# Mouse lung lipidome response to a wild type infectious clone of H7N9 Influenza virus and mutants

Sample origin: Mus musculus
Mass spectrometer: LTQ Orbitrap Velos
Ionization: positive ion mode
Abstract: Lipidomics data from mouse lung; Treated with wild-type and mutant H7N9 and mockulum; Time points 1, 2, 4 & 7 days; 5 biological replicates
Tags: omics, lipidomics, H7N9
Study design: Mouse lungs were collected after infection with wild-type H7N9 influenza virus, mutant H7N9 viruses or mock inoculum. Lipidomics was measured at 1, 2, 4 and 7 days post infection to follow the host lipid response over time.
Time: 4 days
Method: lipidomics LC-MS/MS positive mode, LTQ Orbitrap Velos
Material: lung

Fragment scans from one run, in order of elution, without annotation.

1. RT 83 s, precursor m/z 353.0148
96.996 ; intensité 34
109.113 ; intensité 40
155.182 ; intensité 25
193.155 ; intensité 22
197.116 ; intensité 41
206.055 ; intensité 23
227.121 ; intensité 22
241.088 ; intensité 29
281.115 ; intensité 27
282.106 ; intensité 30
289.098 ; intensité 30
290.131 ; intensité 60
291.266 ; intensité 29
293.040 ; intensité 99
295.115 ; intensité 34
299.220 ; intensité 28
308.245 ; intensité 44
310.886 ; intensité 58
312.107 ; intensité 100
312.967 ; intensité 33
317.394 ; intensité 41
334.732 ; intensité 39

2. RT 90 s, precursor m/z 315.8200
147.062 ; intensité 14
152.985 ; intensité 11
169.081 ; intensité 11
198.055 ; intensité 16
200.181 ; intensité 12
203.147 ; intensité 17
211.031 ; intensité 11
213.079 ; intensité 11
227.201 ; intensité 15
241.122 ; intensité 58
243.225 ; intensité 13
253.154 ; intensité 42
255.171 ; intensité 32
257.053 ; intensité 52
269.214 ; intensité 26
269.912 ; intensité 12
271.230 ; intensité 79
274.852 ; intensité 91
281.197 ; intensité 20
283.207 ; intensité 13
298.237 ; intensité 65
299.077 ; intensité 100

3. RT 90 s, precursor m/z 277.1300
98.975 ; intensité 100
104.060 ; intensité 6
115.047 ; intensité 6
129.898 ; intensité 5
129.904 ; intensité 6
132.963 ; intensité 12
134.987 ; intensité 8
149.023 ; intensité 7
157.049 ; intensité 8
158.851 ; intensité 24
159.983 ; intensité 6
176.862 ; intensité 13
188.862 ; intensité 17
190.197 ; intensité 8
194.872 ; intensité 7
206.873 ; intensité 14
234.905 ; intensité 15
253.864 ; intensité 10
260.085 ; intensité 6

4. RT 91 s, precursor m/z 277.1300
96.086 ; intensité 4
156.991 ; intensité 4
163.200 ; intensité 4
167.013 ; intensité 4
177.102 ; intensité 3
193.069 ; intensité 4
195.013 ; intensité 4
203.123 ; intensité 100
214.096 ; intensité 4
217.005 ; intensité 14
219.040 ; intensité 10
231.111 ; intensité 24
232.844 ; intensité 11
235.926 ; intensité 20
236.855 ; intensité 8
259.301 ; intensité 26
260.034 ; intensité 17

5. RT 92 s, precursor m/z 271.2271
109.099 ; intensité 10
117.085 ; intensité 3
126.043 ; intensité 6
137.054 ; intensité 5
154.976 ; intensité 6
157.154 ; intensité 27
159.127 ; intensité 9
161.200 ; intensité 10
181.109 ; intensité 5
183.140 ; intensité 11
193.193 ; intensité 5
200.257 ; intensité 3
201.249 ; intensité 10
211.087 ; intensité 33
216.146 ; intensité 5
224.121 ; intensité 6
225.186 ; intensité 4
229.203 ; intensité 21
230.074 ; intensité 17
243.109 ; intensité 6
253.214 ; intensité 100
254.151 ; intensité 72

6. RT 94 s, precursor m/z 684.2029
149.045 ; intensité 31
167.055 ; intensité 8
221.084 ; intensité 31
225.043 ; intensité 27
239.095 ; intensité 16
281.051 ; intensité 11
285.010 ; intensité 18
295.102 ; intensité 4
299.062 ; intensité 16
341.018 ; intensité 53
355.070 ; intensité 59
359.029 ; intensité 100
400.983 ; intensité 13
418.998 ; intensité 7
429.089 ; intensité 32
475.006 ; intensité 4

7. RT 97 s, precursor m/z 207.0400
131.087 ; intensité 9
133.090 ; intensité 8
137.118 ; intensité 6
146.961 ; intensité 23
149.146 ; intensité 9
150.953 ; intensité 20
161.164 ; intensité 31
163.038 ; intensité 16
164.961 ; intensité 3
165.955 ; intensité 36
171.149 ; intensité 10
179.001 ; intensité 5
189.156 ; intensité 100
190.095 ; intensité 11

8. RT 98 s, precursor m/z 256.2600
81.077 ; intensité 6
100.128 ; intensité 4
108.983 ; intensité 4
110.963 ; intensité 6
113.997 ; intensité 4
152.130 ; intensité 7
154.164 ; intensité 8
162.087 ; intensité 9
182.163 ; intensité 6
186.023 ; intensité 14
196.112 ; intensité 7
197.188 ; intensité 16
198.091 ; intensité 25
200.250 ; intensité 8
209.990 ; intensité 9
211.094 ; intensité 14
214.128 ; intensité 22
215.048 ; intensité 15
215.988 ; intensité 59
228.247 ; intensité 11
238.189 ; intensité 100
239.228 ; intensité 33

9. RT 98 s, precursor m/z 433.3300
98.984 ; intensité 100
149.024 ; intensité 5
208.953 ; intensité 21
210.951 ; intensité 26
212.948 ; intensité 3
322.915 ; intensité 5
386.735 ; intensité 4

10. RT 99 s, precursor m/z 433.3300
85.055 ; intensité 8
99.094 ; intensité 7
127.107 ; intensité 10
141.066 ; intensité 26
208.812 ; intensité 7
210.898 ; intensité 9
275.228 ; intensité 28
289.127 ; intensité 16
293.077 ; intensité 10
318.841 ; intensité 14
320.891 ; intensité 100
322.120 ; intensité 7
322.871 ; intensité 73
324.037 ; intensité 6
344.093 ; intensité 6
370.270 ; intensité 6
372.978 ; intensité 3
388.212 ; intensité 9
391.751 ; intensité 23
392.813 ; intensité 10
397.847 ; intensité 3
415.262 ; intensité 12

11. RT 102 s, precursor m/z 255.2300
135.156 ; intensité 3
143.184 ; intensité 4
156.950 ; intensité 8
171.055 ; intensité 3
195.090 ; intensité 7
197.038 ; intensité 5
199.125 ; intensité 8
213.905 ; intensité 4
219.191 ; intensité 16
225.190 ; intensité 4
228.262 ; intensité 3
237.132 ; intensité 100

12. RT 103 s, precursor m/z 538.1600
149.045 ; intensité 88
150.043 ; intensité 12
151.042 ; intensité 20
167.055 ; intensité 23
221.083 ; intensité 14
223.074 ; intensité 8
225.058 ; intensité 8
281.051 ; intensité 68
282.052 ; intensité 28
283.048 ; intensité 67
299.062 ; intensité 88
300.063 ; intensité 41
301.059 ; intensité 100
328.961 ; intensité 8
343.015 ; intensité 11
344.977 ; intensité 12
346.974 ; intensité 32
359.029 ; intensité 8
361.027 ; intensité 20
415.038 ; intensité 12
416.037 ; intensité 14
417.035 ; intensité 81

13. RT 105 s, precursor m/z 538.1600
281.074 ; intensité 9
282.089 ; intensité 4
283.073 ; intensité 11
505.175 ; intensité 33
520.002 ; intensité 5
521.184 ; intensité 100

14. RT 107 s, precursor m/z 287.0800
177.007 ; intensité 100
188.777 ; intensité 3
205.076 ; intensité 5
224.991 ; intensité 4
227.136 ; intensité 10
242.053 ; intensité 3
269.235 ; intensité 16
270.274 ; intensité 12

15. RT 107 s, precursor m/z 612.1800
149.045 ; intensité 19
221.084 ; intensité 31
222.084 ; intensité 8
223.081 ; intensité 12
239.095 ; intensité 11
241.093 ; intensité 7
281.052 ; intensité 11
282.053 ; intensité 6
283.046 ; intensité 5
285.010 ; intensité 26
286.012 ; intensité 11
287.007 ; intensité 21
299.062 ; intensité 16
300.064 ; intensité 8
301.059 ; intensité 9
355.070 ; intensité 55
356.071 ; intensité 33
357.068 ; intensité 100
401.989 ; intensité 5
402.982 ; intensité 14
417.036 ; intensité 11
420.999 ; intensité 7

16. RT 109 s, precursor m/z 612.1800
221.072 ; intensité 6
280.994 ; intensité 5
282.078 ; intensité 4
282.996 ; intensité 5
355.069 ; intensité 61
356.021 ; intensité 37
357.012 ; intensité 100
357.855 ; intensité 3
371.256 ; intensité 3
373.119 ; intensité 10
579.177 ; intensité 16
595.001 ; intensité 7

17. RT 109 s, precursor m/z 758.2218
115.080 ; intensité 6
149.045 ; intensité 87
167.056 ; intensité 15
221.084 ; intensité 41
225.043 ; intensité 43
239.094 ; intensité 28
261.009 ; intensité 7
281.051 ; intensité 68
285.011 ; intensité 31
299.062 ; intensité 100
326.964 ; intensité 10
341.018 ; intensité 37
344.976 ; intensité 34
355.070 ; intensité 16
359.029 ; intensité 63
415.037 ; intensité 27
418.972 ; intensité 7
489.294 ; intensité 7
514.901 ; intensité 7
569.860 ; intensité 6
572.970 ; intensité 7
673.305 ; intensité 7

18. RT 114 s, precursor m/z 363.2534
99.098 ; intensité 33
148.997 ; intensité 17
205.108 ; intensité 5
247.164 ; intensité 100
265.082 ; intensité 20
318.247 ; intensité 3
321.824 ; intensité 7
345.393 ; intensité 13
346.292 ; intensité 5

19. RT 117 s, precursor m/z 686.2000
221.135 ; intensité 4
341.073 ; intensité 8
342.058 ; intensité 8
343.181 ; intensité 9
355.174 ; intensité 17
356.187 ; intensité 12
357.163 ; intensité 14
371.323 ; intensité 7
429.117 ; intensité 48
430.171 ; intensité 37
431.112 ; intensité 100

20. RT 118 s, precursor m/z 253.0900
135.145 ; intensité 3
141.126 ; intensité 8
169.092 ; intensité 3
175.027 ; intensité 3
177.116 ; intensité 4
183.098 ; intensité 3
189.184 ; intensité 3
193.105 ; intensité 7
195.048 ; intensité 11
197.196 ; intensité 12
207.263 ; intensité 17
211.082 ; intensité 8
212.009 ; intensité 5
217.126 ; intensité 19
224.208 ; intensité 4
225.242 ; intensité 8
235.274 ; intensité 100

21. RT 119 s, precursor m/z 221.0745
119.108 ; intensité 10
122.961 ; intensité 5
124.101 ; intensité 3
137.093 ; intensité 4
147.049 ; intensité 5
149.182 ; intensité 6
157.041 ; intensité 4
161.036 ; intensité 58
161.949 ; intensité 21
163.143 ; intensité 9
165.124 ; intensité 9
176.001 ; intensité 43
179.023 ; intensité 11
180.014 ; intensité 27
181.070 ; intensité 4
193.121 ; intensité 7
203.207 ; intensité 100

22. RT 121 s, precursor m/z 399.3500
111.032 ; intensité 8
128.952 ; intensité 17
255.165 ; intensité 100
273.226 ; intensité 22
299.163 ; intensité 16
357.721 ; intensité 8
358.860 ; intensité 4
381.286 ; intensité 4
382.107 ; intensité 4

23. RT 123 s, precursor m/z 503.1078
221.058 ; intensité 16
227.019 ; intensité 7
281.116 ; intensité 100
282.191 ; intensité 9
285.294 ; intensité 11
286.259 ; intensité 12
324.390 ; intensité 7
327.276 ; intensité 8
331.198 ; intensité 10
341.080 ; intensité 16
377.279 ; intensité 8
415.133 ; intensité 35
424.457 ; intensité 5
439.247 ; intensité 26
440.382 ; intensité 20
445.450 ; intensité 18
458.336 ; intensité 27
462.737 ; intensité 8
468.362 ; intensité 10
485.361 ; intensité 25
486.440 ; intensité 25
493.786 ; intensité 7

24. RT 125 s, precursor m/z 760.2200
281.021 ; intensité 76
281.985 ; intensité 37
282.992 ; intensité 52
287.012 ; intensité 5
301.065 ; intensité 6
340.978 ; intensité 12
342.194 ; intensité 5
343.057 ; intensité 12
355.092 ; intensité 30
356.131 ; intensité 7
371.107 ; intensité 8
417.107 ; intensité 9
429.125 ; intensité 31
430.191 ; intensité 41
431.102 ; intensité 65
503.072 ; intensité 20
504.106 ; intensité 35
505.061 ; intensité 100
595.428 ; intensité 5
697.405 ; intensité 6
716.625 ; intensité 7
743.117 ; intensité 12

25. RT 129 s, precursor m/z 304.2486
103.032 ; intensité 3
125.995 ; intensité 5
174.161 ; intensité 7
179.020 ; intensité 7
199.911 ; intensité 4
223.251 ; intensité 3
229.285 ; intensité 6
233.096 ; intensité 6
241.091 ; intensité 41
248.058 ; intensité 12
258.206 ; intensité 9
259.206 ; intensité 20
261.007 ; intensité 6
263.154 ; intensité 12
263.958 ; intensité 4
269.236 ; intensité 19
286.358 ; intensité 32
287.214 ; intensité 100

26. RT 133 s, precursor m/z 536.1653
147.066 ; intensité 3
149.045 ; intensité 58
167.055 ; intensité 12
221.084 ; intensité 11
223.064 ; intensité 10
225.043 ; intensité 4
239.095 ; intensité 6
281.051 ; intensité 77
299.062 ; intensité 100
326.966 ; intensité 6
341.018 ; intensité 10
344.976 ; intensité 24
359.029 ; intensité 17
415.037 ; intensité 48

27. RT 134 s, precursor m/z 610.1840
149.045 ; intensité 17
167.055 ; intensité 3
221.084 ; intensité 28
239.095 ; intensité 13
266.998 ; intensité 4
281.051 ; intensité 17
285.010 ; intensité 32
299.062 ; intensité 20
344.977 ; intensité 5
355.070 ; intensité 100
400.984 ; intensité 10
415.037 ; intensité 11
418.995 ; intensité 7

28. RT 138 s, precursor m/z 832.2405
149.045 ; intensité 35
159.918 ; intensité 6
187.197 ; intensité 7
208.192 ; intensité 7
221.084 ; intensité 40
225.043 ; intensité 12
230.991 ; intensité 7
239.097 ; intensité 12
281.051 ; intensité 34
285.010 ; intensité 34
291.285 ; intensité 7
299.061 ; intensité 46
320.935 ; intensité 6
341.018 ; intensité 15
344.972 ; intensité 8
355.070 ; intensité 100
359.028 ; intensité 22
415.038 ; intensité 18
463.823 ; intensité 6
571.528 ; intensité 8
626.313 ; intensité 8
780.427 ; intensité 7

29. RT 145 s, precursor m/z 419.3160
85.079 ; intensité 8
127.031 ; intensité 51
148.974 ; intensité 9
275.020 ; intensité 100
293.140 ; intensité 34
361.998 ; intensité 4
374.279 ; intensité 9
377.067 ; intensité 4
377.879 ; intensité 6
378.768 ; intensité 10
383.988 ; intensité 4
401.162 ; intensité 20

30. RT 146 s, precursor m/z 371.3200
101.060 ; intensité 11
111.044 ; intensité 18
116.968 ; intensité 30
129.055 ; intensité 16
195.036 ; intensité 100
196.039 ; intensité 5
268.951 ; intensité 7
310.996 ; intensité 5

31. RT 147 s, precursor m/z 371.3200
111.070 ; intensité 3
128.975 ; intensité 28
147.002 ; intensité 25
194.985 ; intensité 4
241.164 ; intensité 34
259.118 ; intensité 100
259.874 ; intensité 3
328.972 ; intensité 14
353.233 ; intensité 7
354.372 ; intensité 4
355.061 ; intensité 35

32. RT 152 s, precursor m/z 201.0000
100.957 ; intensité 6
115.980 ; intensité 5
118.967 ; intensité 11
133.991 ; intensité 6
136.954 ; intensité 3
142.003 ; intensité 6
157.027 ; intensité 13
159.006 ; intensité 4
159.970 ; intensité 100
160.013 ; intensité 3
177.981 ; intensité 29

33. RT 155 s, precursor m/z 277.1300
157.043 ; intensité 8
161.187 ; intensité 4
171.182 ; intensité 4
179.102 ; intensité 3
203.095 ; intensité 100
203.765 ; intensité 4
217.010 ; intensité 9
221.233 ; intensité 8
231.128 ; intensité 19
232.993 ; intensité 6
235.172 ; intensité 4
235.951 ; intensité 7
237.009 ; intensité 6
259.240 ; intensité 50
260.276 ; intensité 11

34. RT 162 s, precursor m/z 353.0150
181.081 ; intensité 6
189.157 ; intensité 5
207.190 ; intensité 5
279.780 ; intensité 3
299.148 ; intensité 5
308.049 ; intensité 11
317.173 ; intensité 81
335.223 ; intensité 100
336.385 ; intensité 3

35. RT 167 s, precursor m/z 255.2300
137.065 ; intensité 5
141.178 ; intensité 4
195.063 ; intensité 35
199.188 ; intensité 4
209.172 ; intensité 10
210.041 ; intensité 13
219.162 ; intensité 20
223.012 ; intensité 4
237.146 ; intensité 100
237.983 ; intensité 4

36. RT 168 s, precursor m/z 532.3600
319.109 ; intensité 4
375.173 ; intensité 100
431.235 ; intensité 81
487.298 ; intensité 28
532.356 ; intensité 5

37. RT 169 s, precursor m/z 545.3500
211.196 ; intensité 5
334.343 ; intensité 5
344.056 ; intensité 5
355.416 ; intensité 11
375.265 ; intensité 5
398.315 ; intensité 4
401.441 ; intensité 11
405.286 ; intensité 16
450.307 ; intensité 7
459.441 ; intensité 18
464.389 ; intensité 34
474.043 ; intensité 6
482.276 ; intensité 20
483.065 ; intensité 11
487.369 ; intensité 6
499.298 ; intensité 9
500.457 ; intensité 13
501.983 ; intensité 5
503.309 ; intensité 12
526.510 ; intensité 7
527.364 ; intensité 100
528.441 ; intensité 16

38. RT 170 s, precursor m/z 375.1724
263.047 ; intensité 100
319.110 ; intensité 85
375.173 ; intensité 19

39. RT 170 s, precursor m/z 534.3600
109.110 ; intensité 3
145.162 ; intensité 4
205.959 ; intensité 4
284.958 ; intensité 4
320.108 ; intensité 4
375.174 ; intensité 12
376.176 ; intensité 78
377.178 ; intensité 94
431.240 ; intensité 3
432.238 ; intensité 42
433.241 ; intensité 100
441.209 ; intensité 4
488.300 ; intensité 7
489.303 ; intensité 39
534.358 ; intensité 8

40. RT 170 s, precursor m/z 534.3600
432.213 ; intensité 11
433.225 ; intensité 19
487.450 ; intensité 4
488.329 ; intensité 40
489.283 ; intensité 100
490.031 ; intensité 4

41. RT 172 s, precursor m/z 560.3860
388.376 ; intensité 3
417.227 ; intensité 6
431.320 ; intensité 25
462.362 ; intensité 9
486.384 ; intensité 6
487.394 ; intensité 100
497.283 ; intensité 12
500.470 ; intensité 5
502.470 ; intensité 4
504.398 ; intensité 12
515.432 ; intensité 14
516.426 ; intensité 4
518.385 ; intensité 9
524.359 ; intensité 4
525.476 ; intensité 6
542.443 ; intensité 34
543.362 ; intensité 17

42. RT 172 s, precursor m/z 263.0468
107.073 ; intensité 4
123.126 ; intensité 7
127.082 ; intensité 5
130.081 ; intensité 5
164.068 ; intensité 5
175.133 ; intensité 5
177.101 ; intensité 7
179.043 ; intensité 10
186.052 ; intensité 8
190.110 ; intensité 5
217.078 ; intensité 23
227.120 ; intensité 10
235.091 ; intensité 4
236.068 ; intensité 4
244.151 ; intensité 23
245.076 ; intensité 100

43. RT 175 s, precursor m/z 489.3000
320.113 ; intensité 16
321.115 ; intensité 12
375.169 ; intensité 8
376.176 ; intensité 55
377.179 ; intensité 100
432.239 ; intensité 4
433.242 ; intensité 17

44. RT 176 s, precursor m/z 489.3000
376.161 ; intensité 8
377.126 ; intensité 12
431.516 ; intensité 4
432.250 ; intensité 30
433.215 ; intensité 100
433.880 ; intensité 4

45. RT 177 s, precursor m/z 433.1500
215.107 ; intensité 5
223.099 ; intensité 5
244.995 ; intensité 6
279.128 ; intensité 17
321.050 ; intensité 17
335.166 ; intensité 13
376.212 ; intensité 17
377.176 ; intensité 100
378.104 ; intensité 3
415.251 ; intensité 3

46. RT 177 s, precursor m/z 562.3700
93.941 ; intensité 4
93.944 ; intensité 4
113.004 ; intensité 4
124.020 ; intensité 5
206.774 ; intensité 5
263.040 ; intensité 5
279.868 ; intensité 5
297.330 ; intensité 4
299.125 ; intensité 4
375.172 ; intensité 100
429.244 ; intensité 4
431.235 ; intensité 62
464.078 ; intensité 5
471.811 ; intensité 5
487.297 ; intensité 18
493.558 ; intensité 5
499.608 ; intensité 5
508.681 ; intensité 5

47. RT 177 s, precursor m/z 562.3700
431.158 ; intensité 12
487.280 ; intensité 100
488.326 ; intensité 14
489.342 ; intensité 12
517.324 ; intensité 9
544.180 ; intensité 14

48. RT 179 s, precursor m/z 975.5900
263.067 ; intensité 4
264.035 ; intensité 3
319.111 ; intensité 12
320.174 ; intensité 8
321.201 ; intensité 4
375.287 ; intensité 48
376.187 ; intensité 45
377.251 ; intensité 24
431.187 ; intensité 35
432.238 ; intensité 54
433.273 ; intensité 21
486.786 ; intensité 8
487.394 ; intensité 61
488.322 ; intensité 100
489.293 ; intensité 57
877.529 ; intensité 4
919.297 ; intensité 4
957.436 ; intensité 8

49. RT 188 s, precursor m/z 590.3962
220.107 ; intensité 4
353.259 ; intensité 4
392.304 ; intensité 4
449.338 ; intensité 4
487.321 ; intensité 59
488.325 ; intensité 8
509.094 ; intensité 6
527.492 ; intensité 10
530.281 ; intensité 7
531.093 ; intensité 4
532.061 ; intensité 4
535.250 ; intensité 4
545.408 ; intensité 11
546.312 ; intensité 4
549.274 ; intensité 100
554.576 ; intensité 4
555.444 ; intensité 8
558.220 ; intensité 6
566.033 ; intensité 4
572.424 ; intensité 39
573.353 ; intensité 38
582.229 ; intensité 4

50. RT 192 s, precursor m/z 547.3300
97.065 ; intensité 5
133.086 ; intensité 7
177.031 ; intensité 5
191.120 ; intensité 5
307.011 ; intensité 4
310.867 ; intensité 5
319.114 ; intensité 5
368.693 ; intensité 4
370.141 ; intensité 4
375.172 ; intensité 100
376.174 ; intensité 8
381.330 ; intensité 4
392.713 ; intensité 4
431.233 ; intensité 53
432.236 ; intensité 7
484.995 ; intensité 4
487.297 ; intensité 12
490.225 ; intensité 4
502.245 ; intensité 4
524.608 ; intensité 4

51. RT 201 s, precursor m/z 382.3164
103.075 ; intensité 34
128.954 ; intensité 21
142.813 ; intensité 4
144.928 ; intensité 6
169.987 ; intensité 12
184.889 ; intensité 12
185.098 ; intensité 100
276.009 ; intensité 4
279.117 ; intensité 8
315.910 ; intensité 7
338.190 ; intensité 28
349.943 ; intensité 5

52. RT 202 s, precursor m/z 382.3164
103.045 ; intensité 46
175.130 ; intensité 21
212.113 ; intensité 3
219.045 ; intensité 6
251.041 ; intensité 4
284.969 ; intensité 8
298.957 ; intensité 10
299.972 ; intensité 28
300.918 ; intensité 59
301.983 ; intensité 4
306.264 ; intensité 7
311.292 ; intensité 4
316.091 ; intensité 4
317.060 ; intensité 6
321.741 ; intensité 7
323.017 ; intensité 9
337.257 ; intensité 15
338.216 ; intensité 100
351.924 ; intensité 4
364.308 ; intensité 13
365.274 ; intensité 10
373.705 ; intensité 7

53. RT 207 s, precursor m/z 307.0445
144.928 ; intensité 6
160.901 ; intensité 7
175.002 ; intensité 100
264.086 ; intensité 3
307.044 ; intensité 79

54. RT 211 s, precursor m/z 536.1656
147.066 ; intensité 4
149.045 ; intensité 68
167.056 ; intensité 16
221.084 ; intensité 13
223.063 ; intensité 7
225.043 ; intensité 9
239.095 ; intensité 6
281.052 ; intensité 75
299.062 ; intensité 100
326.966 ; intensité 8
341.018 ; intensité 8
344.977 ; intensité 34
359.029 ; intensité 14
415.037 ; intensité 17

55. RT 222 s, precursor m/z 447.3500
85.040 ; intensité 11
99.061 ; intensité 8
141.171 ; intensité 38
149.002 ; intensité 4
289.162 ; intensité 72
307.142 ; intensité 17
343.078 ; intensité 7
428.899 ; intensité 3
430.189 ; intensité 14
431.076 ; intensité 100

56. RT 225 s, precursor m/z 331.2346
185.076 ; intensité 100
187.067 ; intensité 7
199.039 ; intensité 22
256.229 ; intensité 13
274.139 ; intensité 5
288.230 ; intensité 3

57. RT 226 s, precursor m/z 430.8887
208.854 ; intensité 10
210.888 ; intensité 6
318.876 ; intensité 51
320.862 ; intensité 100
340.970 ; intensité 7
342.055 ; intensité 13
342.973 ; intensité 16
385.212 ; intensité 5
413.287 ; intensité 6
414.237 ; intensité 3
421.715 ; intensité 4

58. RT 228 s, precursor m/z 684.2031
147.065 ; intensité 3
149.045 ; intensité 32
167.055 ; intensité 6
207.032 ; intensité 4
221.084 ; intensité 34
223.064 ; intensité 4
225.043 ; intensité 30
239.095 ; intensité 15
281.051 ; intensité 12
285.010 ; intensité 23
299.062 ; intensité 15
341.018 ; intensité 59
355.070 ; intensité 60
359.029 ; intensité 100
400.985 ; intensité 11
418.997 ; intensité 5
429.089 ; intensité 34
475.001 ; intensité 6

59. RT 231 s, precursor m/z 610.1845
149.045 ; intensité 20
167.055 ; intensité 4
221.084 ; intensité 24
222.085 ; intensité 13
239.096 ; intensité 12
240.094 ; intensité 6
266.999 ; intensité 5
281.052 ; intensité 13
282.052 ; intensité 10
285.010 ; intensité 31
286.010 ; intensité 24
299.062 ; intensité 17
300.062 ; intensité 14
344.976 ; intensité 4
355.070 ; intensité 72
356.071 ; intensité 100
400.985 ; intensité 4
401.984 ; intensité 11
415.035 ; intensité 4
416.036 ; intensité 11
418.995 ; intensité 4
419.995 ; intensité 6

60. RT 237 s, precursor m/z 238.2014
95.893 ; intensité 17
116.968 ; intensité 100
117.958 ; intensité 13
117.971 ; intensité 48
143.958 ; intensité 13
178.087 ; intensité 28
179.889 ; intensité 14
196.039 ; intensité 53
206.082 ; intensité 31
220.131 ; intensité 33
221.127 ; intensité 23
221.164 ; intensité 23
222.167 ; intensité 15
